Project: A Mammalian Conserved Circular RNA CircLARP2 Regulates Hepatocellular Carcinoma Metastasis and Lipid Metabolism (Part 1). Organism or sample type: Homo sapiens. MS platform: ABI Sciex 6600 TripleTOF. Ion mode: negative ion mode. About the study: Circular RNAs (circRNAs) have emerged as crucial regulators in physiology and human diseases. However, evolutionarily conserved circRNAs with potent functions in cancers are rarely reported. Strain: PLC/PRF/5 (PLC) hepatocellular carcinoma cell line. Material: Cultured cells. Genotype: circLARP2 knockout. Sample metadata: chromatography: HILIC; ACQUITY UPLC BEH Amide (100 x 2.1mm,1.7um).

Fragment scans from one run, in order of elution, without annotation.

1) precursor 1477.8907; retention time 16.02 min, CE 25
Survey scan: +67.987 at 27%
mass/charge         relative abundance
---------------------------------------
152.9947            25
187.1624            26
221.7626            21
253.2179            100
279.2341            38
281.2507            34
923.6973            27
1418.0702           24

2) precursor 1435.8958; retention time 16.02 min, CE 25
mass/charge         relative abundance
---------------------------------------
78.9583             33
152.9955            58
157.1340            8
253.2174            100
267.2340            28
279.2342            74
281.2487            31
389.2126            25
415.2286            28
508.0511            9
508.7653            9
695.4699            14
925.1512            10
1249.8247           9

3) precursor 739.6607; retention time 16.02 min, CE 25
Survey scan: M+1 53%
mass/charge         relative abundance
---------------------------------------
112.2935            100
170.1135            81
288.5972            96
300.4165            85
385.5656            88
665.8492            89

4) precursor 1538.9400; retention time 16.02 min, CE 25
mass/charge         relative abundance
---------------------------------------
75.9575             28
96.0242             28
126.7890            30
134.6676            29
301.9468            100
431.2720            30

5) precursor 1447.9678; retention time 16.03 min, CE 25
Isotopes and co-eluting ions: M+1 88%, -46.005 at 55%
mass/charge         relative abundance
---------------------------------------
78.9581             52
96.9688             6
152.9955            91
253.1884            5
253.2180            99
279.2337            100
280.2368            6
281.2494            71
301.2184            4
303.2340            27
389.2110            36
407.2224            14
415.2268            31
417.2450            13
433.2376            14
435.2522            5
439.2258            5
669.4496            4
671.4679            16
693.4568            11
697.4843            10
719.4717            13
1447.9567           24

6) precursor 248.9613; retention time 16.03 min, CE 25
mass/charge         relative abundance
---------------------------------------
112.9849            100

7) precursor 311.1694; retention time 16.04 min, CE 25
mass/charge         relative abundance
---------------------------------------
146.9609            8
174.9558            100
223.0401            13
241.0515            11
267.0306            9
311.1694            75

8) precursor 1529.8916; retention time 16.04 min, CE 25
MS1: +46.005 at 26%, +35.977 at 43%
mass/charge         relative abundance
---------------------------------------
76.9239             34
113.4675            35
214.2422            33
247.4447            36
253.2175            100
378.9630            36
532.8567            36
703.4709            37
1067.1470           36
1285.2874           41
1299.2935           36
1393.9287           56

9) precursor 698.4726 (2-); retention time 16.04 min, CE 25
mass/charge         relative abundance
---------------------------------------
87.5816             12
88.2033             16
103.1157            14
125.2765            13
127.4689            14
152.9969            15
207.7254            16
253.2190            100
279.2347            43
281.2499            52
389.2120            20
662.4782            17

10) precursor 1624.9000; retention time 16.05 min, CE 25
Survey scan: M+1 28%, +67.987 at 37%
mass/charge         relative abundance
---------------------------------------
99.8284             84
592.0374            100

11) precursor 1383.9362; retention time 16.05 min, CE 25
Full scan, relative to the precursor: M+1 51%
mass/charge         relative abundance
---------------------------------------
152.9951            58
166.8880            34
253.2195            100
267.2325            46
279.2336            66
429.4677            36

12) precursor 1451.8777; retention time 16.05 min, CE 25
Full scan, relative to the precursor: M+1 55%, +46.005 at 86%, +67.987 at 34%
mass/charge         relative abundance
---------------------------------------
78.9582             51
105.9094            41
152.9964            63
215.9605            78
249.0985            52
253.2189            100
427.1666            46
890.8856            47
1049.8174           52

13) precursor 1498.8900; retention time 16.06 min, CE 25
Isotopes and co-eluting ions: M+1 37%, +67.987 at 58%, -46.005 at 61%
mass/charge         relative abundance
---------------------------------------
299.3115            87
635.6730            100
1338.3059           96

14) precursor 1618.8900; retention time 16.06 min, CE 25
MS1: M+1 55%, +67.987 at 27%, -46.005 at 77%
mass/charge         relative abundance
---------------------------------------
84.5290             82
96.0816             80
125.2448            77
137.7834            75
181.8897            86
182.9960            85
185.5978            82
305.3552            89
630.1649            100

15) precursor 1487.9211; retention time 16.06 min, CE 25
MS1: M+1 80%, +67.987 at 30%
mass/charge         relative abundance
---------------------------------------
78.9582             15
81.0126             6
84.0978             5
102.1363            6
109.9525            7
152.9958            34
217.1033            7
253.2182            100
279.2336            57
281.2498            44
285.8655            6
389.2112            24
415.2266            8
417.2426            10
801.4020            11
827.4265            17
829.4409            13
855.4625            12
1225.1232           7
1419.9299           63
1420.9586           10

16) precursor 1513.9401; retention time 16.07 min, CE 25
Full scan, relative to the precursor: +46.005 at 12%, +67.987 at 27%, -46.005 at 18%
mass/charge         relative abundance
---------------------------------------
78.9584             17
99.6479             12
136.9525            13
152.9956            33
200.9830            11
215.7572            20
253.2184            53
279.2345            100
281.2488            59
415.2275            17
421.0999            13
625.2982            12
665.4670            12
827.4482            15
855.4648            14
1445.9475           66

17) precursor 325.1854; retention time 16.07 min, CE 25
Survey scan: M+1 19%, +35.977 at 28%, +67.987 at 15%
mass/charge         relative abundance
---------------------------------------
143.9736            2
177.9372            2
189.0075            6
271.0505            3
325.1849            100

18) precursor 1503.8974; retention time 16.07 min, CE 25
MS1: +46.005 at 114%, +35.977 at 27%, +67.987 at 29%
mass/charge         relative abundance
---------------------------------------
75.6304             33
112.2948            42
177.8892            36
222.2959            37
253.2175            100
254.2934            35
279.2346            97
281.2508            44
288.4987            40
332.8637            38
732.7449            52
807.0795            45

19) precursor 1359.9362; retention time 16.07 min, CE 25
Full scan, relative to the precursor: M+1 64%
mass/charge         relative abundance
---------------------------------------
78.9582             31
85.0423             10
152.9958            56
169.0396            12
227.2035            11
241.2175            22
253.2180            100
267.2337            11
281.2481            24
389.2123            24
436.3274            11
631.4388            14
813.1964            12
902.7850            11
1296.3345           12

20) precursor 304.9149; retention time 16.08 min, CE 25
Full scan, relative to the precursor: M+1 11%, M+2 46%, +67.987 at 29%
mass/charge         relative abundance
---------------------------------------
146.9608            17
174.9558            100
301.9502            11
304.9184            4

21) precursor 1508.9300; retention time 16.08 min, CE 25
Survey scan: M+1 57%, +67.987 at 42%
mass/charge         relative abundance
---------------------------------------
140.9802            38
215.5570            70
244.3067            41
344.9461            54
348.4295            40
436.9941            100
668.2001            45

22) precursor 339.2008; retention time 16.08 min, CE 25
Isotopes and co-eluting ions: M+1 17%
mass/charge         relative abundance
---------------------------------------
129.0408            3
174.0303            3
339.2008            100

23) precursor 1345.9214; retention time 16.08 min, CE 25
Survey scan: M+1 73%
mass/charge         relative abundance
---------------------------------------
78.9584             32
144.1328            5
152.9956            52
227.2033            32
229.7855            7
242.9774            6
253.2180            100
255.2335            12
256.1412            5
281.2497            21
301.9007            20
363.1938            8
389.2116            31
407.2232            11
419.7802            8
617.4146            13
643.4378            10
645.4601            10
671.4711            8
1200.3994           7
1345.9186           11

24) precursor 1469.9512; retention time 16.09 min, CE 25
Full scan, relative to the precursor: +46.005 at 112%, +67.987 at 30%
mass/charge         relative abundance
---------------------------------------
152.9962            42
177.9670            36
192.1529            33
214.8559            66
214.8765            41
253.2185            100
279.2342            59
281.2497            87
389.2160            44

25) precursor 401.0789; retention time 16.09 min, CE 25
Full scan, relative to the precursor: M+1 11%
mass/charge         relative abundance
---------------------------------------
112.9850            29
313.0994            47
331.1107            100
344.7696            14
357.0891            66
360.1529            13

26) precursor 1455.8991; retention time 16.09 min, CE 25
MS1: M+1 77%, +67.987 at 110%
mass/charge         relative abundance
---------------------------------------
177.0768            50
213.1623            48
214.9694            100
306.3680            47
419.5044            54
424.9960            56
603.1097            62
670.9569            52
1076.6379           63
1150.2152           58
1354.1525           66

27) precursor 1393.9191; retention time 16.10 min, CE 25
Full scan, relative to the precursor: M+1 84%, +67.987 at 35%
mass/charge         relative abundance
---------------------------------------
78.9585             8
152.9963            23
227.1515            5
253.2181            100
279.2350            9
281.2502            22
389.2112            23
406.8958            5
727.4965            6
740.3583            5
801.4160            18
829.4467            15
1112.9458           5
1261.0338           7
1393.9331           38

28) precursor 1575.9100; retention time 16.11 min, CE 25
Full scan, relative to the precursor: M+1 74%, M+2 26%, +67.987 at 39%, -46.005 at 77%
mass/charge         relative abundance
---------------------------------------
103.9734            42
109.7501            40
112.3082            42
125.4924            41
129.0672            41
159.8365            40
251.3773            43
301.9526            100
366.9349            47
698.0938            43

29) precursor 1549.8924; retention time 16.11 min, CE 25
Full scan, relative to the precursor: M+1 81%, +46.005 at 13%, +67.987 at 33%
mass/charge         relative abundance
---------------------------------------
112.6174            95
145.2880            88
288.1719            95
1288.6085           100

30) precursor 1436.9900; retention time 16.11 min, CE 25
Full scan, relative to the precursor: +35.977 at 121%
mass/charge         relative abundance
---------------------------------------
78.9583             55
83.9966             18
152.9955            100
190.1405            18
191.7900            18
253.2189            77
254.2229            25
267.2350            39
279.2344            57
281.1758            19
281.2496            50
282.2484            21
302.0888            18
524.5276            20
730.3301            18
798.5094            20

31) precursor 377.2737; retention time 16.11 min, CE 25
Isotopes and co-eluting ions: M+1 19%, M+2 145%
mass/charge         relative abundance
---------------------------------------
90.5398             82
94.5960             61
131.8159            66
152.5430            66
178.2711            74
259.6386            100
347.5452            68

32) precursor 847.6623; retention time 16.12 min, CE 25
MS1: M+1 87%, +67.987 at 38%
mass/charge         relative abundance
---------------------------------------
99.6452             12
119.6505            12
162.5311            12
177.1414            13
219.0678            16
478.6125            19
847.6658            100

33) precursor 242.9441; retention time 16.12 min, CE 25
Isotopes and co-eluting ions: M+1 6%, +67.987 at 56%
mass/charge         relative abundance
---------------------------------------
146.9608            24
174.9559            100

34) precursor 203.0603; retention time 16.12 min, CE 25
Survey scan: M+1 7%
mass/charge         relative abundance
---------------------------------------
114.9383            15
115.9203            5
118.9651            14
160.8930            11
161.0130            100
203.0604            31

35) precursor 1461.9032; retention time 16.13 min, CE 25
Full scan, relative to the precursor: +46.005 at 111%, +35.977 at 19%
mass/charge         relative abundance
---------------------------------------
78.9580             31
152.9955            54
216.2396            21
253.2185            100
267.2345            27
279.2342            76
281.2495            57
374.0269            15
415.2306            22
430.7378            14
668.1311            15
733.4586            14
1393.9213           32
1461.9128           20

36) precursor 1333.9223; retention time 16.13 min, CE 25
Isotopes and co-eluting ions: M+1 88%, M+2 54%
mass/charge         relative abundance
---------------------------------------
152.9950            79
227.2013            49
241.2186            52
253.2186            100
296.2088            48
347.1072            44
1066.4003           49

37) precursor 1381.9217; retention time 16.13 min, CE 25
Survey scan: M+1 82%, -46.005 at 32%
mass/charge         relative abundance
---------------------------------------
124.8534            21
152.9952            39
227.2020            27
253.2181            100
267.2352            28
338.7088            27
447.1979            25
565.0167            26
1381.9170           70

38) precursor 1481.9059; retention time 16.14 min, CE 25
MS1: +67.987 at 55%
mass/charge         relative abundance
---------------------------------------
240.7661            32
301.9025            100
355.1076            31
393.8977            31
436.9977            50
835.3665            30
1481.9115           42

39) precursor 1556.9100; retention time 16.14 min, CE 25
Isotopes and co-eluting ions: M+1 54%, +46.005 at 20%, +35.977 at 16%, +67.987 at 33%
mass/charge         relative abundance
---------------------------------------
81.6318             60
86.0762             70
92.5191             65
110.7226            63
188.3936            67
211.8688            57
253.2175            100
261.3070            67
264.2816            57
281.2502            85
540.1530            77
1036.4890           80

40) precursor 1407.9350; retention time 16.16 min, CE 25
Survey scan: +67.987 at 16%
mass/charge         relative abundance
---------------------------------------
152.9957            28
215.0849            6
253.2179            100
267.2343            39
281.2491            33
389.2118            21
403.2271            9
417.2435            8
801.4120            7
815.4232            15
829.4442            15
843.4613            7
1407.9333           52

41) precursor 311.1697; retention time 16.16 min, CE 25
mass/charge         relative abundance
---------------------------------------
146.9609            9
174.9558            100
223.0409            8
241.0508            6
267.0307            6
311.1693            52

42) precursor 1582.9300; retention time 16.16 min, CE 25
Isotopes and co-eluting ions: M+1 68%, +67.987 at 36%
mass/charge         relative abundance
---------------------------------------
99.4721             63
230.3569            60
253.2179            100
279.2337            78
1071.7275           62
1446.9420           88

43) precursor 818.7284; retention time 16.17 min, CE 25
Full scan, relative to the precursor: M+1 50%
mass/charge         relative abundance
---------------------------------------
84.1023             41
178.1111            42
198.9951            43
255.2337            52
281.2484            100
349.9816            50
493.5060            47

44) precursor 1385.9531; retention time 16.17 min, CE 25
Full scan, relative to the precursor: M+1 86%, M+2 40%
mass/charge         relative abundance
---------------------------------------
78.9582             28
152.9954            49
253.2180            100
267.2338            39
281.2495            31
389.2114            33
403.2270            11
407.2220            13
417.2428            7
421.2376            4
643.4373            7
657.4529            15
671.4691            14
685.4843            6
1385.9529           14

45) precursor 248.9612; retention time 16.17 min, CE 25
mass/charge         relative abundance
---------------------------------------
112.9849            100

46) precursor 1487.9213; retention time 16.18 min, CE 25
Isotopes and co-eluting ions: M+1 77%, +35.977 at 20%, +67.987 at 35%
mass/charge         relative abundance
---------------------------------------
78.9580             23
85.1081             17
152.9953            48
253.2171            100
279.2336            91
281.2490            61
358.4057            19
389.2138            23
718.6331            21
1192.7161           26
1419.9354           33
1481.5566           21

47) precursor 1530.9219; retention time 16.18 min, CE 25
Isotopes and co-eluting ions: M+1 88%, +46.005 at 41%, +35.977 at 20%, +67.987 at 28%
mass/charge         relative abundance
---------------------------------------
84.7036             43
107.5161            49
152.9950            61
175.5691            48
222.5824            54
232.8694            48
253.2192            73
254.2519            54
279.2345            100
301.9043            98
383.6808            45
959.4836            62
1483.0870           61

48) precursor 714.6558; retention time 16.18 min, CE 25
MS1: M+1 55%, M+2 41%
mass/charge         relative abundance
---------------------------------------
253.2189            55
287.1509            37
301.8994            100
567.5799            46

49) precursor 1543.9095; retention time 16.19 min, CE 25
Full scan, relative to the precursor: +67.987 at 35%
mass/charge         relative abundance
---------------------------------------
84.3516             34
96.4769             44
118.7571            39
128.8459            35
152.9968            43
155.5552            47
168.4141            44
215.5311            40
241.4435            38
253.2179            100
265.1960            41
486.2248            40
535.5711            48
720.2009            44
809.9431            47
1121.6223           51
1407.9341           62

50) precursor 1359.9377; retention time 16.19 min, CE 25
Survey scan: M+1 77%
mass/charge         relative abundance
---------------------------------------
78.9583             35
96.9687             5
152.9955            65
215.9505            5
227.2026            20
241.2183            24
253.2177            100
255.2345            13
267.2339            30
281.2494            36
363.1962            7
377.2113            6
389.2118            37
403.2273            11
407.2208            17
415.2193            4
417.2433            9
631.4376            10
643.4406            6
645.4562            5
657.4553            9
659.4642            5
671.4689            14
1359.9385           16

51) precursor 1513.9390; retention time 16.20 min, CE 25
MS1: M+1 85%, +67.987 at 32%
mass/charge         relative abundance
---------------------------------------
152.9950            44
169.6803            20
210.5776            23
215.7615            25
253.2189            100
279.2349            91
281.2502            74
412.8040            21
499.3840            21
701.9955            24
829.4524            27
1445.9583           88
